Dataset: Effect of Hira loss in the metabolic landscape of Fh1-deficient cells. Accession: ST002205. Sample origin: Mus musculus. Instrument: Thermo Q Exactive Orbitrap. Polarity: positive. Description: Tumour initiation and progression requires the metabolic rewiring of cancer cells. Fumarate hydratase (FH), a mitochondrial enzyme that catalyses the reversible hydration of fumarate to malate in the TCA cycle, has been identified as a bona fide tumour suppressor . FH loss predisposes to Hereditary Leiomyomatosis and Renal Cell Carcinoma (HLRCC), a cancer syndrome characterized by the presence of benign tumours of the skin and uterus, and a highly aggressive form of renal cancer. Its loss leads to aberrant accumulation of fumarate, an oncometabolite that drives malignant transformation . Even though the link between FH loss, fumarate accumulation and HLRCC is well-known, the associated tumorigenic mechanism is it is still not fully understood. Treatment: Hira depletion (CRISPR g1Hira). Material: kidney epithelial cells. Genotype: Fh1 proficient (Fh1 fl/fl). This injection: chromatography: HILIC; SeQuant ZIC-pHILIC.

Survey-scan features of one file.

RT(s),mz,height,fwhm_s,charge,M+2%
692,81.017,4.0e5,9,-,-
692,106.086,3.8e5,6,-,-
692,100.076,3.7e5,7,-,-
692,109.076,3.5e5,22,-,-
692,394.188,3.0e5,7,-,-
692,149.117,2.8e5,28,-,-
693,258.110,2.3e6,26,-,-
693,340.027,1.1e6,30,-,-
693,138.055,8.4e5,9,-,-
693,819.122,4.4e5,5,-,-
693,343.164,3.5e5,16,-,-
693,312.158,3.0e5,7,-,-
693,150.058,2.9e5,9,-,-
693,216.014,2.9e5,7,-,-
693,190.116,2.7e5,10,-,-
694,313.175,6.6e5,21,-,-
694,578.273,2.9e5,14,-,-
696,213.123,5.4e5,107,-,-
696,215.102,5.2e5,23,-,-
696,231.124,3.8e5,83,-,-
696,380.173,3.3e5,16,-,-
696,374.062,2.8e5,14,-,-
696,246.133,2.6e5,20,-,-
696,280.121,2.5e5,23,-,-
696,438.178,2.5e5,15,-,-
697,262.103,9.7e5,13,-,-
697,292.102,3.8e5,8,-,-
698,324.059,8.9e5,10,-,-
698,349.117,5.8e5,44,-,-
698,521.175,3.8e5,10,-,-
698,274.091,3.8e5,7,-,-
698,370.233,2.8e5,29,-,-
699,190.107,9.8e5,304,-,-
699,615.153,5.7e5,12,-,-
699,405.199,3.3e5,10,-,-
699,637.134,2.9e5,8,-,-
699,446.180,2.8e5,6,-,-
700,79.021,2.5e6,9,-,-
700,382.200,1.3e6,27,-,-
700,330.072,6.7e5,8,-,-
700,323.174,6.0e5,10,-,-
700,186.221,4.1e5,12,-,-
700,406.202,3.7e5,21,-,-
700,275.103,3.0e5,7,-,-
701,146.165,1.7e6,6,-,-
701,445.164,1.4e6,7,-,-
701,250.051,1.2e6,10,-,-
701,212.081,1.2e6,29,-,-
701,157.170,8.7e5,10,-,-
701,110.071,4.8e5,8,-,-
701,187.127,3.9e5,30,-,-
701,225.134,3.6e5,29,-,-
701,473.190,3.1e5,6,-,-
701,258.153,2.9e5,6,-,-
701,367.164,2.8e5,5,-,-
702,172.116,1.6e6,46,-,-
702,335.073,1.1e6,8,-,-
702,160.097,1.1e6,205,-,-
702,187.107,8.4e5,31,-,-
702,195.088,8.3e5,31,-,-
702,157.097,5.6e5,29,-,-
702,358.163,4.0e5,8,-,-
702,193.133,3.6e5,16,-,-
702,125.090,3.5e5,35,-,-
702,184.090,3.5e5,15,-,-
702,126.103,3.5e5,5,-,-
702,372.065,3.4e5,9,-,-
702,128.082,2.9e5,5,-,-
702,265.165,2.7e5,15,-,-
702,560.161,2.7e5,6,-,-
702,122.096,2.6e5,14,-,-
704,196.080,4.9e5,9,-,-
704,428.275,3.0e5,6,-,-
704,261.160,2.9e5,7,-,-
704,450.018,2.9e5,9,-,-
704,506.205,2.4e5,6,-,-
704,184.102,2.4e5,3,-,-
704,285.183,2.4e5,8,-,-
705,79.021,2.7e6,8,-,-
705,171.076,4.0e5,47,-,-
705,84.044,3.5e5,10,-,-
705,235.154,3.5e5,64,-,-
705,76.076,3.2e5,13,-,-
707,204.087,5.3e5,12,-,-
707,349.054,2.8e5,8,-,-
708,258.662,2.6e6,14,2,-
708,132.077,1.1e6,40,-,-
708,221.077,3.9e5,9,-,-
708,233.059,3.1e5,10,-,-
709,336.893,1.1e6,28,-,-
711,416.860,1.9e6,28,1,-
711,140.011,8.0e5,24,-,-
711,256.927,6.2e5,15,-,-
711,353.920,4.1e5,30,-,-
712,223.074,2.3e6,10,1,-
712,176.962,6.0e5,25,-,-
712,188.958,4.6e5,32,-,-
713,433.886,9.9e5,30,-,-
713,190.957,4.9e5,36,-,-
713,190.117,2.7e5,29,-,-
